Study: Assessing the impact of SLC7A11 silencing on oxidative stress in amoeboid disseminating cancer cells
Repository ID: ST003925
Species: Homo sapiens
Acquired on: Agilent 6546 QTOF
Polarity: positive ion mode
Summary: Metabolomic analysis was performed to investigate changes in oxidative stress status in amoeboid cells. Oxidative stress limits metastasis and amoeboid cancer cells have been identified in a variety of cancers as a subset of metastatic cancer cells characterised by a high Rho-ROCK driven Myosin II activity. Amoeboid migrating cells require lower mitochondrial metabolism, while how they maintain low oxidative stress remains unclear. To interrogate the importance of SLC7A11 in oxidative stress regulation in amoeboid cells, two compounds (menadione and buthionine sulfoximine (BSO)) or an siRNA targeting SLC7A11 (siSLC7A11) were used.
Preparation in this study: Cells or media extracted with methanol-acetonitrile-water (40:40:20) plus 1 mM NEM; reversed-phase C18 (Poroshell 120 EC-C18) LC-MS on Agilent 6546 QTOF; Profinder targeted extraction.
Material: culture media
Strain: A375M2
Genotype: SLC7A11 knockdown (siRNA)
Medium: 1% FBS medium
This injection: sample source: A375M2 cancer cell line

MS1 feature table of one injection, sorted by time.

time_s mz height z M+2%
467 168.064 9.9e3 - -
467 309.091 9.7e3 - -
467 252.070 8.1e3 - -
467 108.043 6.9e3 - -
467 339.051 6.8e3 - -
468 169.132 4.7e4 1 -
468 495.117 3.7e4 1 -
468 122.070 2.6e4 - -
468 503.205 2.3e4 1 -
468 477.006 1.5e4 - -
468 286.083 1.5e4 - -
468 186.074 1.1e4 - -
468 325.067 1.1e4 - -
468 199.052 1.1e4 - -
468 281.105 6.9e3 - -
469 380.091 3.0e4 1 -
469 279.063 1.5e4 - -
469 275.108 1.1e4 - -
469 525.181 1.1e4 - -
469 180.086 9.6e3 - -
469 630.987 9.2e3 - -
469 122.059 8.3e3 - -
469 492.973 7.6e3 - -
469 116.069 6.5e3 - -
470 455.025 4.0e4 1 -
470 328.135 2.0e4 1 -
470 402.073 2.0e4 1 -
470 350.118 1.0e4 - -
470 471.193 9.7e3 - -
470 176.090 8.5e3 - -
470 439.048 8.4e3 - -
470 279.072 8.2e3 - -
470 334.109 7.6e3 - -
471 273.057 3.6e4 1 -
471 344.071 2.4e4 - -
471 519.172 2.3e4 1 -
471 466.122 1.4e4 - -
471 251.075 1.2e4 - -
471 547.171 9.8e3 1 -
471 428.175 8.9e3 - -
471 541.152 7.8e3 - -
471 160.033 7.4e3 - -
471 620.103 7.2e3 - -
471 578.164 6.7e3 - -
471 159.026 6.7e3 - -
471 418.876 6.7e3 - -
472 107.055 4.3e4 - -
472 220.933 3.5e4 - -
472 120.209 2.9e4 - -
472 609.218 2.8e4 1 -
472 518.209 2.6e4 - -
472 101.037 2.1e4 - -
472 336.150 2.0e4 1 -
472 242.915 1.9e4 - -
472 428.163 1.7e4 1 -
472 472.139 1.5e4 - -
472 106.064 1.1e4 - -
472 102.052 9.9e3 - -
472 653.180 8.6e3 - -
472 250.036 8.5e3 - -
472 374.912 8.4e3 - -
472 498.989 8.3e3 - -
472 440.858 8.1e3 - -
472 407.222 7.9e3 - -
472 659.197 7.8e3 - -
472 505.005 7.7e3 - -
472 385.998 7.5e3 - -
472 631.198 7.4e3 - -
472 462.840 6.2e3 - -
472 120.049 6.0e3 - -
472 593.240 6.0e3 - -
473 117.056 2.1e4 - -
473 385.241 1.2e4 - -
473 485.354 1.1e4 - -
473 120.251 1.1e4 - -
473 556.168 1.1e4 1 -
473 120.237 9.9e3 - -
473 146.058 9.8e3 - -
473 120.263 9.8e3 - -
473 231.072 9.2e3 - -
473 445.079 8.7e3 - -
473 423.957 7.9e3 - -
473 190.016 7.8e3 - -
473 456.823 7.5e3 - -
473 205.035 7.0e3 - -
473 739.318 6.0e3 - -
474 353.144 1.9e4 1 -
474 188.076 1.6e4 - -
474 320.077 1.5e4 - -
474 106.072 1.5e4 - -
474 148.074 1.4e4 - -
474 227.100 9.7e3 - -
474 319.133 7.0e3 - -
474 249.082 7.0e3 - -
474 314.168 6.9e3 - -
474 192.031 6.3e3 - -
475 204.040 3.7e4 1 11
475 353.132 2.4e4 1 18
475 590.085 1.8e4 1 -
475 104.048 1.8e4 - -
475 596.101 1.5e4 1 -
475 766.046 1.0e4 - -
475 150.061 9.4e3 - -
475 556.165 8.9e3 - -
475 788.025 8.6e3 - -
475 577.935 8.5e3 - -
475 772.061 8.0e3 - -
475 572.137 7.1e3 - -
475 293.051 6.1e3 - -
476 204.031 3.6e4 - -
476 401.975 2.2e4 1 -
476 567.052 1.9e4 1 -
476 397.107 1.7e4 - -
476 200.089 1.6e4 - -
476 391.090 1.5e4 - -
476 545.071 1.5e4 1 -
476 364.016 1.4e4 1 -
476 417.941 1.2e4 - -
476 458.119 1.1e4 1 -
476 519.211 1.1e4 - -
476 589.033 1.1e4 - -
476 331.162 1.0e4 - -
476 611.016 1.0e4 - -
476 578.149 9.8e3 - -
476 584.166 9.1e3 1 -
476 583.017 8.2e3 - -
476 572.131 7.9e3 - -
476 617.032 7.7e3 - -
476 375.113 7.6e3 - -
476 429.974 7.2e3 - -
476 540.190 7.1e3 - -
476 562.172 7.1e3 - -
476 798.074 6.7e3 - -
476 788.034 6.6e3 - -
476 240.132 6.4e3 - -
476 555.956 6.3e3 - -
477 234.059 9.4e3 - -
477 396.894 8.6e3 - -
477 623.197 6.4e3 - -
477 531.083 6.4e3 - -
477 366.005 6.0e3 - -
478 445.121 1.4e4 - -
478 451.138 1.2e4 - -
478 484.005 1.1e4 - -
479 198.951 4.4e4 - -
479 451.212 3.2e4 1 -
479 505.169 2.3e4 - -
479 407.163 2.2e4 1 26
479 499.153 1.7e4 - -
479 116.033 1.5e4 - -
479 160.095 1.5e4 - -
479 440.038 1.4e4 - -
479 462.022 1.2e4 - -
479 477.988 1.1e4 - -
479 113.058 1.0e4 - -
479 156.100 8.7e3 - -
479 653.949 8.4e3 - -
479 934.373 8.3e3 - -
479 262.113 7.1e3 - -
479 675.931 6.7e3 - -
479 517.098 6.5e3 - -
479 174.111 6.5e3 - -
480 456.006 3.2e4 1 -
480 653.133 2.0e4 1 -
480 495.116 1.7e4 1 16
480 418.048 1.6e4 1 25
480 609.987 1.5e4 1 -
480 224.087 1.5e4 - -
480 675.112 1.3e4 1 -
480 467.690 1.3e4 2 -
480 631.967 1.3e4 - -
480 512.151 1.3e4 1 -
480 691.080 9.4e3 - -
480 518.167 9.1e3 - -
480 153.050 7.0e3 - -
480 155.995 6.1e3 - -
480 420.037 6.1e3 - -
481 128.001 2.0e4 - -
481 150.076 1.8e4 - -
481 471.972 1.6e4 1 -
481 458.685 1.6e4 2 -
481 597.239 1.0e4 1 -
481 647.931 7.0e3 - -
481 137.985 6.4e3 - -
482 371.200 1.7e4 1 -
482 192.061 7.5e3 - -
482 474.697 6.5e3 - -
483 136.038 9.0e3 - -
483 200.056 7.8e3 - -
483 127.057 7.4e3 - -
483 110.974 7.2e3 - -
484 199.069 2.6e4 1 -
484 261.087 8.8e3 - -
484 496.183 8.2e3 - -
484 138.090 7.9e3 - -
484 453.314 6.0e3 - -
484 112.111 6.0e3 - -
485 241.116 3.2e4 - -
485 181.095 2.8e4 - -
485 204.037 1.5e4 - -
